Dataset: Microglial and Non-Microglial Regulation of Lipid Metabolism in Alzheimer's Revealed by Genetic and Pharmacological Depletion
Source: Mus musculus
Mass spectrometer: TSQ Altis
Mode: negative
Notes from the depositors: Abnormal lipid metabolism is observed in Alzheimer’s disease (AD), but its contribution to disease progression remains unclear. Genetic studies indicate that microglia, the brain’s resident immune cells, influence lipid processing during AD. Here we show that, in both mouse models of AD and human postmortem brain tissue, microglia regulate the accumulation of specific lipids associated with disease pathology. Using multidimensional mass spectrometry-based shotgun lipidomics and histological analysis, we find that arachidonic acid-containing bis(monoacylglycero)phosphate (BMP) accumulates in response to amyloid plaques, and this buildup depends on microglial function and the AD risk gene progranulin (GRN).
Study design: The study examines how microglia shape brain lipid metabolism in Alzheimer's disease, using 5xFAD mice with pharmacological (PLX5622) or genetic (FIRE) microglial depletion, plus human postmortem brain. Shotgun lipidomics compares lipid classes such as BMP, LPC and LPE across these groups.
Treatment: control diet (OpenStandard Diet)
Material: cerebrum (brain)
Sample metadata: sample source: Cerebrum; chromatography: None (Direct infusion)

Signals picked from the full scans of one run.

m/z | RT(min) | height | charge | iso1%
971.8 | 0.78 | 3.3e4 | - | -
749.8 | 0.79 | 1.1e5 | - | -
671.3 | 0.79 | 7.4e4 | - | -
661.8 | 0.79 | 6.7e4 | - | -
830.3 | 0.79 | 6.6e4 | - | -
757.7 | 0.79 | 6.6e4 | - | -
733.6 | 0.79 | 6.3e4 | - | -
714.5 | 0.79 | 6.3e4 | - | -
719.6 | 0.79 | 5.5e4 | - | -
977.0 | 0.79 | 5.4e4 | - | -
956.1 | 0.79 | 4.8e4 | - | -
928.1 | 0.79 | 4.8e4 | - | -
962.6 | 0.79 | 4.5e4 | - | -
870.6 | 0.79 | 4.2e4 | - | -
996.3 | 0.79 | 3.9e4 | - | -
601.1 | 0.80 | 1.1e5 | - | -
659.4 | 0.80 | 6.7e4 | - | -
823.0 | 0.80 | 6.7e4 | - | -
941.3 | 0.80 | 6.6e4 | - | -
785.0 | 0.80 | 5.9e4 | - | -
732.7 | 0.80 | 5.9e4 | - | -
706.8 | 0.80 | 5.7e4 | - | -
949.8 | 0.80 | 5.2e4 | - | -
828.0 | 0.80 | 4.8e4 | - | -
913.4 | 0.80 | 4.7e4 | - | -
946.7 | 0.80 | 4.5e4 | - | -
828.9 | 0.80 | 4.2e4 | - | -
725.6 | 0.82 | 8.4e4 | - | -
883.2 | 0.82 | 6.5e4 | - | -
631.3 | 0.82 | 5.7e4 | - | -
783.1 | 0.82 | 5.2e4 | - | -
902.7 | 0.82 | 4.8e4 | - | -
900.7 | 0.82 | 4.7e4 | - | -
937.7 | 0.82 | 4.2e4 | - | -
875.5 | 0.82 | 3.7e4 | - | -
892.9 | 0.82 | 3.1e4 | - | -
619.5 | 0.83 | 8.6e4 | - | -
811.8 | 0.83 | 8.0e4 | - | -
621.4 | 0.83 | 7.9e4 | - | -
605.8 | 0.83 | 7.8e4 | - | -
